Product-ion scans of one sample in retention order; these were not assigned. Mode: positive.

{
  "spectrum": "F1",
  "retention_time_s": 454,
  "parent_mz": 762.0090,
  "msms": [[150.087,16],[164.103,22],[221.171,42],[236.161,29],[250.172,29],[276.190,18],[309.273,12],[374.297,19],[383.224,17],[391.350,13],[392.312,1000],[393.316,218],[394.193,14],[394.316,42],[395.324,18],[430.919,14],[683.302,12],[721.548,11],[757.487,15],[758.504,71],[759.500,111],[760.507,48]]
}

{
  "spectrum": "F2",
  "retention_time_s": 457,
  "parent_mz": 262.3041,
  "msms": [[123.076,678],[125.102,750],[135.051,678],[179.971,857],[183.067,732],[184.040,803],[190.980,768],[192.931,643],[198.042,910],[202.046,732],[209.948,768],[219.090,893],[223.947,821],[224.146,643],[236.136,839],[237.105,661],[238.105,696],[242.866,786],[244.067,696],[247.120,821],[260.153,1000],[260.268,661]]
}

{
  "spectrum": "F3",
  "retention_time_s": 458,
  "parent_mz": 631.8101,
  "msms": [[192.131,62],[217.133,53],[246.139,56],[262.177,1000],[262.220,56],[263.120,91],[263.177,232],[264.183,94],[266.176,62],[288.920,54],[305.178,64],[349.289,68],[356.225,61],[391.291,65],[392.312,464],[393.314,156],[424.891,58],[426.891,55],[485.321,58],[498.891,94],[598.847,55],[629.351,68]]
}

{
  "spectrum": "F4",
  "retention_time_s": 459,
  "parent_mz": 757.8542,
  "msms": [[137.073,92],[141.066,92],[254.967,76],[262.174,547],[262.224,109],[281.061,78],[323.193,86],[334.005,117],[390.897,84],[392.312,1000],[393.048,82],[401.272,94],[414.869,75],[465.302,105],[477.232,84],[489.137,76],[565.374,90],[601.414,84],[670.196,80],[693.419,99],[715.680,82],[755.472,329]]
}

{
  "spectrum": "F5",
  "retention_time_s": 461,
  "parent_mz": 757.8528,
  "msms": [[192.136,207],[243.095,160],[305.140,207],[323.200,245],[361.165,211],[363.214,177],[373.278,190],[374.303,198],[385.240,160],[392.314,181],[398.780,173],[401.263,283],[405.187,169],[417.263,169],[572.297,207],[575.377,165],[644.439,156],[647.418,156],[683.738,173],[691.390,173],[706.833,219],[755.471,1000]]
}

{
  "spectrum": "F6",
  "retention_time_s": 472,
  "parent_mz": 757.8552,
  "msms": [[129.068,357],[157.979,308],[226.950,720],[295.171,322],[317.175,273],[321.164,322],[345.100,392],[369.292,294],[389.267,441],[391.205,797],[392.208,503],[407.207,448],[409.236,343],[447.817,301],[559.355,497],[567.786,308],[605.417,315],[645.360,707],[719.311,315],[738.494,294],[740.507,441],[755.474,1000]]
}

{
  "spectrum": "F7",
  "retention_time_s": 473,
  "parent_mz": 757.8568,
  "msms": [[226.951,378],[227.952,207],[256.119,207],[344.132,203],[391.207,319],[392.209,290],[392.313,299],[414.875,224],[459.305,386],[550.841,187],[560.354,183],[581.374,245],[601.356,303],[645.366,560],[646.364,207],[649.386,212],[661.515,220],[687.429,195],[692.881,187],[699.080,183],[754.464,237],[755.471,1000]]
}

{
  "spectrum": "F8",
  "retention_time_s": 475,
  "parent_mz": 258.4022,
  "msms": [[80.976,59],[102.093,81],[129.898,69],[134.077,84],[151.110,57],[170.006,63],[182.795,62],[188.977,65],[190.977,56],[192.180,71],[197.015,81],[198.126,66],[199.135,62],[202.998,92],[204.148,80],[205.794,63],[207.166,128],[220.066,62],[228.153,86],[240.191,60],[240.268,59],[256.261,1000]]
}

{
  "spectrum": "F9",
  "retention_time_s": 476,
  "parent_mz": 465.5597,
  "msms": [[201.117,339],[201.910,380],[202.080,446],[216.918,372],[226.119,355],[237.181,364],[258.912,405],[262.927,347],[294.126,339],[323.958,380],[335.159,339],[354.204,364],[357.130,355],[368.107,438],[379.439,397],[393.099,339],[405.063,339],[423.862,339],[427.836,454],[463.132,339],[463.190,421],[463.775,1000]]
}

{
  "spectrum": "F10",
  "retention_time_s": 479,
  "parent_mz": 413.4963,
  "msms": [[125.133,108],[131.103,102],[169.143,104],[189.161,82],[203.103,91],[220.943,100],[252.172,86],[259.893,77],[278.907,115],[313.165,89],[330.809,128],[370.773,86],[371.156,86],[374.133,115],[376.318,1000],[377.319,343],[381.170,150],[392.815,122],[393.320,108],[395.327,95],[401.965,104],[411.255,97]]
}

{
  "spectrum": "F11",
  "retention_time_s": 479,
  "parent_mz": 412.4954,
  "msms": [[145.103,37],[151.110,29],[201.134,31],[207.092,32],[222.142,32],[256.080,27],[264.937,26],[269.180,27],[287.205,40],[301.142,28],[317.838,29],[323.232,40],[329.865,38],[343.711,27],[371.160,84],[371.187,59],[375.297,28],[376.317,1000],[377.320,275],[378.323,40],[389.721,31],[410.165,27]]
}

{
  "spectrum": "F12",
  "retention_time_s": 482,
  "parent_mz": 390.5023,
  "msms": [[109.101,91],[212.198,77],[221.176,105],[221.230,84],[250.174,87],[252.229,89],[261.151,134],[262.176,190],[280.258,88],[293.181,91],[296.290,84],[301.287,110],[302.292,152],[319.298,394],[320.304,137],[336.323,1000],[337.326,300],[354.335,130],[355.320,216],[372.302,96],[373.303,77],[374.303,125]]
}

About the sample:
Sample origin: Cyanobacteria
Mass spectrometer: maXis
Preparation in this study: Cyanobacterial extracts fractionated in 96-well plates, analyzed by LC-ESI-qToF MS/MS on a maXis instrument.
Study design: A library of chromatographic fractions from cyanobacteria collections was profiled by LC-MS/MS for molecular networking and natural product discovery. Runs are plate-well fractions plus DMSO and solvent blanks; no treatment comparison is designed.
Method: LC-ESI-qToF MS/MS, maXis
Title: Cyanobacteria
MassIVE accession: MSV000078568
